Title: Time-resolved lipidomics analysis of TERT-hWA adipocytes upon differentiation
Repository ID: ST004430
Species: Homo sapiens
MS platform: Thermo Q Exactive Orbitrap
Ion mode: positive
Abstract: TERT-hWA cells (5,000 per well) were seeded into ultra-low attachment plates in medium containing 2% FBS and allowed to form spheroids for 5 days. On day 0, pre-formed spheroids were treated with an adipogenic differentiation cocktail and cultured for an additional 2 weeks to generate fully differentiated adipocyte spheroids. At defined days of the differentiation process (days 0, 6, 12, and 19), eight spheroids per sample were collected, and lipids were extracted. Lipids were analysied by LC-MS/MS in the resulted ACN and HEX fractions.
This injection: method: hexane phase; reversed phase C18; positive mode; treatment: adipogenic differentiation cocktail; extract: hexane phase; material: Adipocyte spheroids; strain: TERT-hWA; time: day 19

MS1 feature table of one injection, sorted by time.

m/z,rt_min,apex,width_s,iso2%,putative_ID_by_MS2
782.7240,20.15,3.6e5,19,-,
905.7533,20.15,3.4e5,19,-,
944.8640,20.15,3.2e5,16,-,
898.7850,20.20,3.1e6,21,-,
876.7961,20.29,1.4e7,27,16,
904.8302,20.29,1.5e6,21,-,
848.7707,20.33,5.5e8,16,18,TG 50:2; C53H98O6 [M+NH4]+
853.7243,20.33,3.0e7,19,18,C53H98O6 [M+Na]+
869.6980,20.33,4.3e6,21,22,
932.8636,20.33,3.4e6,19,22,
921.7119,20.33,2.4e6,19,18,
900.7997,20.33,2.4e6,43,-,
918.8477,20.33,1.9e6,16,23,
575.5036,20.33,1.4e6,19,-,
890.8170,20.33,8.2e5,19,-,
831.7461,20.33,8.1e5,13,38,C53H99O6+
911.6817,20.33,6.8e5,19,47,
964.8547,20.33,3.7e5,19,18,
848.8565,20.37,3.4e6,16,18,
577.5194,20.37,1.2e6,19,14,C37H69O4+
251.1855,20.37,8.5e5,1271,-,C12H27O5+
848.9037,20.37,6.2e5,19,-,
989.7003,20.37,5.9e5,19,17,
1057.6887,20.37,5.2e5,16,-,
350.3267,20.37,3.8e5,1177,-,C19H44NO4+
952.8163,20.37,3.2e5,13,-,
829.7985,20.42,1.0e7,13,17,
828.7923,20.46,6.7e5,16,-,
549.4881,20.51,3.4e6,21,-,C35H66O5 [M+H-H2O]+
822.8826,20.51,4.8e5,16,-,
853.7918,20.51,4.1e5,35,-,
822.7554,20.56,3.9e8,16,17,TG 48:1; C51H96O6 [M+NH4]+
827.7094,20.56,2.4e7,22,17,C51H96O6 [M+Na]+
906.8480,20.56,2.5e6,19,22,
895.6953,20.56,1.7e6,19,21,
892.8318,20.56,1.4e6,19,21,
551.5045,20.56,9.8e5,16,7,
879.8128,20.56,7.3e5,29,-,
805.7287,20.56,5.7e5,16,36,
885.6669,20.56,5.2e5,19,34,
963.6824,20.56,4.4e5,19,25,
1031.6736,20.56,3.7e5,19,-,
938.8369,20.56,3.2e5,19,-,
843.6832,20.60,3.1e6,27,21,
730.5839,20.60,3.8e5,16,-,
888.8001,20.64,7.8e5,21,-,TG 53:3; C56H102O6 [M+NH4]+
865.8024,20.64,3.9e5,35,-,
523.4722,20.69,5.8e5,16,-,C33H64O5 [M+H-H2O]+
796.7395,20.73,4.3e7,16,16,TG 46:0; C49H94O6 [M+NH4]+
836.7697,20.73,2.8e6,40,21,TG 49:1; C52H98O6 [M+NH4]+
880.8299,20.73,5.3e5,19,19,
801.6946,20.78,6.4e6,19,16,C49H94O6 [M+Na]+
817.6688,20.78,9.9e5,19,22,
806.7609,20.78,3.3e5,13,-,
862.7850,20.82,3.9e6,19,26,TG 51:2; C54H100O6 [M+NH4]+
926.8163,20.82,9.8e5,16,-,TG 56:5; C59H104O6 [M+NH4]+
867.7406,20.87,1.1e6,19,21,
931.7721,20.87,3.1e5,16,-,
825.6951,21.00,1.0e6,38,-,
905.7569,21.00,5.3e5,27,-,
841.7259,21.04,1.0e6,19,18,
799.6795,21.09,3.7e5,38,-,
907.7721,21.14,3.7e6,16,20,C57H104NaO6+
413.2663,21.14,1.6e6,32,4,
923.7465,21.14,8.4e5,16,26,
930.8474,21.14,5.1e5,19,-,
436.3422,21.14,4.9e5,51,-,
324.2168,21.14,3.3e5,51,-,
902.8165,21.18,8.3e6,22,-,TG 54:3; C57H104O6 [M+NH4]+
810.7545,21.27,7.0e5,19,-,
897.7292,21.32,4.0e6,19,22,
876.8016,21.36,1.4e8,16,20,TG 52:2; C55H102O6 [M+NH4]+
881.7554,21.36,2.3e7,19,19,C55H102O6 [M+Na]+
904.8298,21.36,6.0e6,19,21,
960.8945,21.36,1.4e6,16,22,
949.7432,21.36,8.9e5,16,18,
946.8793,21.36,7.9e5,16,23,
932.8623,21.36,7.1e5,19,-,C59H114NO6+
918.8483,21.36,5.0e5,19,-,
603.5348,21.36,3.5e5,16,-,
890.8153,21.40,9.6e5,24,-,TG 53:2; C56H104O6 [M+NH4]+
850.8542,21.54,7.5e5,16,16,
907.8459,21.54,4.4e5,32,-,
850.8957,21.54,3.9e5,16,-,
850.7864,21.58,1.6e8,16,19,
855.7403,21.58,2.2e7,19,18,
934.8786,21.58,1.6e6,16,21,
577.5189,21.58,1.2e6,24,10,C37H69O4+
880.8181,21.58,1.2e6,32,-,
923.7270,21.58,9.3e5,16,18,
920.8636,21.58,7.5e5,21,23,
892.8308,21.58,5.7e5,24,-,
913.6988,21.58,3.3e5,16,42,
871.7141,21.63,3.2e6,21,24,
928.8305,21.67,3.3e5,70,-,
864.8003,21.71,1.3e6,24,24,TG 51:1; C54H102O6 [M+NH4]+
824.7709,21.80,4.4e7,16,17,
551.5034,21.80,6.8e5,16,-,
908.8631,21.80,5.2e5,19,-,
894.8476,21.80,3.0e5,19,-,
829.7257,21.85,1.1e7,19,16,
845.6996,21.85,2.0e6,19,19,
838.7860,21.94,5.3e5,24,18,TG 49:0; C52H100O6 [M+NH4]+
930.8494,22.02,6.8e5,30,-,
935.8049,22.07,3.3e5,27,25,
925.7635,22.25,3.3e5,22,24,
904.8337,22.30,3.9e6,19,24,TG 54:2; C57H106O6 [M+NH4]+
909.7891,22.30,1.7e6,19,24,C57H106O6 [M+Na]+
362.9266,22.30,1.2e6,372,-,
369.3519,22.34,5.3e6,14,4,
675.6788,22.34,9.9e5,14,-,
680.6341,22.34,5.2e5,16,-,
878.8182,22.57,1.1e7,16,20,TG 52:1; C55H104O6 [M+NH4]+
883.7734,22.57,5.4e6,16,18,C55H104O6 [M+Na]+
907.8496,22.57,3.4e5,36,-,
899.7475,22.61,9.7e5,16,27,
488.8732,22.70,4.7e5,367,-,
852.8028,22.84,3.8e6,16,18,
857.7581,22.84,2.2e6,16,17,
873.7323,22.84,4.9e5,16,23,
932.8659,23.12,6.8e5,19,26,TG 56:2; C59H110O6 [M+NH4]+
937.8212,23.12,4.4e5,19,23,C59H110O6 [M+Na]+
556.8607,23.25,3.4e5,369,-,
429.2409,23.34,3.2e5,305,-,
906.8510,23.52,4.9e5,19,22,TG 54:1; C57H108O6 [M+NH4]+
911.8054,23.52,3.6e5,19,21,
960.8969,23.97,3.9e5,19,26,TG 58:2; C61H114O6 [M+NH4]+
965.8524,23.97,3.3e5,19,22,C61H114O6 [M+Na]+
934.8813,24.42,3.1e5,19,25,TG 56:1; C59H112O6 [M+NH4]+
569.4341,24.64,5.4e5,280,-,
548.5047,26.97,3.9e6,631,-,
526.3623,26.97,7.3e5,315,-,
384.7725,26.97,5.5e5,876,-,
419.3161,27.02,5.7e5,709,-,C26H43O4+
369.1254,27.06,5.0e5,722,-,
526.8640,27.19,4.7e5,304,-,
271.1461,27.24,4.7e5,661,-,
391.2847,27.32,6.2e6,720,-,
550.5113,27.32,3.1e5,623,-,
351.2435,27.37,7.1e5,238,-,
314.1470,27.37,4.9e5,722,-,
251.0470,27.41,3.1e5,730,-,
259.1907,27.46,5.2e5,720,-,
313.1929,27.50,6.1e5,720,-,
313.1437,27.54,2.2e6,720,-,C19H20O4 [M+H]+
492.4055,27.54,4.3e5,717,-,C30H54NO4+
267.1723,27.54,3.1e5,725,-,
329.0054,27.59,1.9e6,722,-,
392.2881,27.63,1.7e6,717,-,
327.0783,27.68,9.1e5,722,-,
371.3160,27.68,6.1e5,733,-,C22H43O4+
545.3400,27.68,4.2e5,814,-,
394.3532,27.72,4.7e5,1247,-,C21H48NO5+
283.2634,27.76,3.8e5,1338,-,C18H35O2+
331.0024,27.81,6.6e5,720,-,
327.0084,27.98,2.0e6,720,-,
267.1957,28.16,3.1e5,797,-,
277.1285,28.51,4.2e5,991,-,C12H21O7+
279.1594,28.86,6.1e6,722,-,C16H23O4+
287.2220,28.95,5.1e5,663,-,
304.2486,29.08,8.5e5,666,-,C16H34NO4+
438.3795,29.08,5.1e5,1271,-,C23H52NO6+
288.9556,29.22,3.3e5,509,-,
286.9585,29.30,1.0e6,512,-,
312.3627,29.35,6.6e5,1314,-,
284.9615,30.45,1.1e6,509,-,C6H12Cl3O4P [M+H]+
280.1627,31.24,1.1e6,722,-,
526.4322,31.59,3.4e5,1244,-,
482.4058,31.94,4.5e5,1222,-,C25H56NO7+
413.2668,31.98,2.9e6,642,-,
335.1256,31.98,8.8e5,647,-,
553.4600,32.02,8.0e5,327,9,
302.1448,32.07,3.8e5,645,-,
441.2983,32.24,3.2e5,639,-,
301.1414,32.42,2.0e6,645,-,
414.2703,32.46,7.9e5,642,-,
383.2046,32.46,4.7e5,663,-,C18H32NaO7+
340.9291,32.55,5.5e5,261,-,
272.9417,32.55,3.5e5,440,-,
420.8855,32.59,1.1e6,163,27,
352.8978,32.59,9.4e5,211,-,
488.8731,32.59,8.5e5,84,-,
556.8606,32.59,7.1e5,32,-,
624.8480,32.59,6.3e5,13,-,
326.3783,32.59,5.3e5,1354,-,
692.8354,32.59,5.0e5,13,-,
255.0590,32.59,4.6e5,604,-,
408.9168,32.59,4.1e5,192,-,
760.8230,32.59,4.0e5,11,-,
476.9044,32.59,3.9e5,97,-,
299.1105,32.59,3.9e5,642,-,
447.9046,32.59,3.8e5,105,-,
379.9170,32.59,3.5e5,163,-,
828.8104,32.59,3.4e5,13,-,
515.8925,32.59,3.4e5,37,-,
544.8921,32.59,3.1e5,18,-,
354.8947,32.59,3.0e5,203,-,
362.9265,32.64,1.7e7,11,2,
430.9143,32.64,1.7e7,11,3,
498.9018,32.64,1.2e7,11,3,
